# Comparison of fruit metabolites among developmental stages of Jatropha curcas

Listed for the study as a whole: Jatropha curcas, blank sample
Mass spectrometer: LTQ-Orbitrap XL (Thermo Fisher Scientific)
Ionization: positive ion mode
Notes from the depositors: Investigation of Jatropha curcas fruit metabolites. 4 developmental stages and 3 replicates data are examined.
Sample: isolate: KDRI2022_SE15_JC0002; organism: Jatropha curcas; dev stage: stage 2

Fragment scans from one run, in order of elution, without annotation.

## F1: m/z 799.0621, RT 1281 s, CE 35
SHORT: 273.011,275.120,319.028,338.123,463.079,780.903. TALL: 337.020.

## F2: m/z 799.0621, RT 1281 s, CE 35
SHORT: 273.030,275.050,319.037,338.085,463.034,780.915. TALL: 337.045.

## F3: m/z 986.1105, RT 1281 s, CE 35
SHORT: 781.049. TALL: 798.971.

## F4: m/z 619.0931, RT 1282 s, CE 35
SHORT: 191.161,209.139,213.088,233.168,297.070,430.972,600.838. MEDIUM: 261.030,278.940. TALL: 237.075,449.015.

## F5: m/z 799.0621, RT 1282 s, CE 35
SHORT: 245.152,273.090,319.040,338.001,463.049,780.881. TALL: 337.006.

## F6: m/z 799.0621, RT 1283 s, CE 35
SHORT: 245.018,273.048,275.054,319.031,338.120,463.012,780.963. TALL: 337.054.

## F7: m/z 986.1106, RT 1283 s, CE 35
SHORT: 780.975. TALL: 798.966.

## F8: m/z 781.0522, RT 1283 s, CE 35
SHORT: 235.109,245.080,273.003,275.108,301.078,763.005. MEDIUM: 319.004,445.020. TALL: 337.043.

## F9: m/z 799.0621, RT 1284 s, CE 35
SHORT: 272.998,275.179,319.016,338.022,444.995,463.009,780.959. TALL: 337.050.

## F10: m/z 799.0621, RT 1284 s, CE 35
SHORT: 273.019,275.024,318.995,338.061,463.013,780.941. TALL: 337.059.

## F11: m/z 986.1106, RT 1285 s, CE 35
SHORT: 781.004. TALL: 798.931.

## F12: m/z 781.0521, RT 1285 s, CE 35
SHORT: 235.023,245.119,273.058,274.984,291.156,301.083. MEDIUM: 319.098,445.047. TALL: 337.010.

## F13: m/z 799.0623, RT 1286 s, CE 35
SHORT: 273.016,319.090,338.040,445.073,463.137,780.988. TALL: 337.033.

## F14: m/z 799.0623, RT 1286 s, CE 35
SHORT: 273.080,275.033,319.033,338.069,463.003,781.022. TALL: 337.017.

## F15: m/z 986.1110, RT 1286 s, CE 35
SHORT: 780.980. TALL: 798.933.

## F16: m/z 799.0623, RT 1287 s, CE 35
SHORT: 235.037,247.149,273.027,274.054,275.021,319.027,320.186,321.139,447.132,463.062,463.958,465.107,764.865. MEDIUM: 783.014. TALL: 336.994,338.074,339.139.

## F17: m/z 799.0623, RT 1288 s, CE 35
SHORT: 273.034,275.097,319.031,338.093,463.070,780.997. TALL: 337.037.

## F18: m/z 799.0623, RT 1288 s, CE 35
SHORT: 245.042,273.088,275.097,301.012,319.139,338.078,445.033,463.067,780.939. TALL: 337.036.

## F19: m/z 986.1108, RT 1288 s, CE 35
SHORT: 781.031. TALL: 798.920.

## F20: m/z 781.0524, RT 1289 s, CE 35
SHORT: 235.071,245.034,273.002,275.129,300.969,445.019. MEDIUM: 319.014. TALL: 336.995.

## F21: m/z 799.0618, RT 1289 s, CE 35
SHORT: 273.022,275.131,319.053,338.059,463.092,781.003. TALL: 337.030.

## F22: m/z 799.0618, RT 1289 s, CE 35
SHORT: 273.061,275.034,301.133,318.960,338.052,463.089,780.956. TALL: 337.023.

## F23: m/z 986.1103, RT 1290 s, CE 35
SHORT: 780.956. TALL: 798.930.

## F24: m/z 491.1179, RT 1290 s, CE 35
SHORT: 147.031,321.255. TALL: 473.046.

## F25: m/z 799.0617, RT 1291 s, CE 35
SHORT: 245.049,272.999,275.144,319.024,445.008,463.114,780.895,781.989. MEDIUM: 338.007. TALL: 336.971.

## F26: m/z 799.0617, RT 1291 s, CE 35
SHORT: 273.001,275.065,319.028,338.029,445.047,463.136,780.930. TALL: 337.068.

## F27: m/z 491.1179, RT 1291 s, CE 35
SHORT: 147.082,321.165,474.154. TALL: 473.050.

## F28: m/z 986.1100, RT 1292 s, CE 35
SHORT: 780.970. TALL: 798.912.

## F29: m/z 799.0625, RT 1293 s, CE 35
SHORT: 272.981,275.068,319.039,338.039,463.052,780.932. TALL: 337.072.

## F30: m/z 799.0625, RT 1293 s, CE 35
SHORT: 245.129,273.057,275.094,319.047,338.085,463.089,781.024. TALL: 337.103.

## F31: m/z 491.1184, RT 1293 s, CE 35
SHORT: 147.092,321.125,326.944. MEDIUM: 474.181. TALL: 473.088.

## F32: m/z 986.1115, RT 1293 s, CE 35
SHORT: 780.947. TALL: 798.942.

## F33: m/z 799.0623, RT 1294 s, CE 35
SHORT: 245.001,273.010,275.132,318.990,338.098,462.996,780.971. TALL: 337.020.

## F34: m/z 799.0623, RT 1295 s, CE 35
SHORT: 273.026,275.097,319.068,338.077,463.149,780.976. TALL: 337.042.

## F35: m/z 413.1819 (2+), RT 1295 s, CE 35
SHORT: 249.196,381.407,391.297,396.261,399.916,404.908,644.225,739.191. MEDIUM: 399.211,404.238,738.182. TALL: 390.416.

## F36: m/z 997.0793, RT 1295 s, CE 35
MEDIUM: 303.155,339.109,411.049,452.874,463.005,466.896,473.148,484.970,498.923,516.986,642.977,825.226,826.297,978.848. TALL: 337.036,383.048,438.985,491.040.

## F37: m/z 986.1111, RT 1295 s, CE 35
SHORT: 336.971,780.929. TALL: 799.002.

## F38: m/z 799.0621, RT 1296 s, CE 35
SHORT: 245.098,273.046,274.972,319.028,338.034,463.029,780.916,782.021. TALL: 336.994.

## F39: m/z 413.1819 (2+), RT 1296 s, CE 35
SHORT: 249.189,381.411,396.041,644.171,678.358,739.231. MEDIUM: 390.907,399.151,399.885,738.193. TALL: 390.252,404.354.

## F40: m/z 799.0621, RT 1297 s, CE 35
SHORT: 273.055,275.072,319.052,338.032,463.066,780.868. TALL: 337.047.

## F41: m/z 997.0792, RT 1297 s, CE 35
MEDIUM: 303.149,339.089,410.946,452.954,466.936,472.964,484.964,498.851,516.959,643.028,826.303,978.901. TALL: 337.065,383.078,438.962,463.061,491.083,825.247.

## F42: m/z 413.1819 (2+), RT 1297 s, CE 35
SHORT: 249.094,381.128,381.816,396.309,644.212,739.155. MEDIUM: 399.376,738.185. TALL: 390.383,404.351.

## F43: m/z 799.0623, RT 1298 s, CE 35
SHORT: 273.007,275.055,319.045,338.032,444.958,463.135,780.885. TALL: 337.073.

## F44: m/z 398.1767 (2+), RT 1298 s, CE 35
SHORT: 219.076,346.868,378.294,384.854,389.305,614.180. MEDIUM: 369.768,370.374,384.204. TALL: 375.212,375.826.

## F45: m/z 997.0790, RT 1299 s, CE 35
MEDIUM: 303.065,337.011,339.102,410.922,439.878,452.954,466.965,473.060,480.986,484.947,498.985,516.957,643.040,825.215. TALL: 383.089,438.900,463.114,491.031.

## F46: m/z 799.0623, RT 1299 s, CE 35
SHORT: 245.137,272.930,274.010,275.066,319.029,320.000,463.017,464.025,763.936. MEDIUM: 781.967. TALL: 337.003,338.000.

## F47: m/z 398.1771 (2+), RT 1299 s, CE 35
SHORT: 346.899,370.378,376.393,384.392,389.185,614.232. MEDIUM: 369.694. TALL: 375.359.

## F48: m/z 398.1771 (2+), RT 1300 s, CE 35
SHORT: 376.329,384.155,384.882,614.254. MEDIUM: 369.891. TALL: 375.368.

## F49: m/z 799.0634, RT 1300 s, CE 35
SHORT: 245.158,273.056,275.128,301.021,319.004,338.143,463.028,780.862,782.003. TALL: 336.998.

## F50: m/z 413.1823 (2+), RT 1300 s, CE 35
SHORT: 249.079,381.324,396.240,644.196,739.245. MEDIUM: 399.318,404.266,738.220. TALL: 390.247.

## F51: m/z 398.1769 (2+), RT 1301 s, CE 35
SHORT: 346.841,376.245,389.328,614.146. MEDIUM: 369.855,384.337. TALL: 375.366.

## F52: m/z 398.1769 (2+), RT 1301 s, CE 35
SHORT: 346.846,376.325,389.244,614.190. MEDIUM: 369.889,384.368. TALL: 375.387.

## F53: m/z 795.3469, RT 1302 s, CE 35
SHORT: 271.115,300.292,378.290,396.214,519.179,540.250,557.303,648.322,658.299,676.204,760.170,767.271. MEDIUM: 538.202,777.688,779.220. TALL: 299.182,537.161,778.323.

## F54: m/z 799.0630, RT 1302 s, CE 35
SHORT: 273.041,275.064,319.058,338.071,444.972,463.027,780.220,781.009. TALL: 337.011.

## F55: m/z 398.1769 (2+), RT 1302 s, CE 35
SHORT: 346.971,376.293,389.107,389.786,614.213. MEDIUM: 369.690,370.379,384.454. TALL: 375.462.

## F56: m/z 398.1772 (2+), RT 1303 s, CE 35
SHORT: 346.889,376.308,389.183,614.181. MEDIUM: 369.865,384.341. TALL: 375.378.

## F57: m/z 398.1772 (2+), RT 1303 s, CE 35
SHORT: 182.074,346.735,384.920,389.148,614.169,615.224. MEDIUM: 369.750,370.432,384.237. TALL: 375.170,375.874.

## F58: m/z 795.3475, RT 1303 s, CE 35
SHORT: 271.131,300.166,396.323,519.240,540.228,541.271,557.198,648.274,658.248,676.261,760.293. MEDIUM: 378.195,538.251,777.626,779.236. TALL: 299.151,537.153,778.250.

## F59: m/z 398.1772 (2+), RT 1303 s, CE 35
SHORT: 346.882,376.399,384.218,384.947,389.108,614.253. MEDIUM: 369.891. TALL: 375.391.

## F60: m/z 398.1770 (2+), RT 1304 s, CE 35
SHORT: 346.865,376.292,389.341,614.248. MEDIUM: 369.844,384.376. TALL: 375.354.
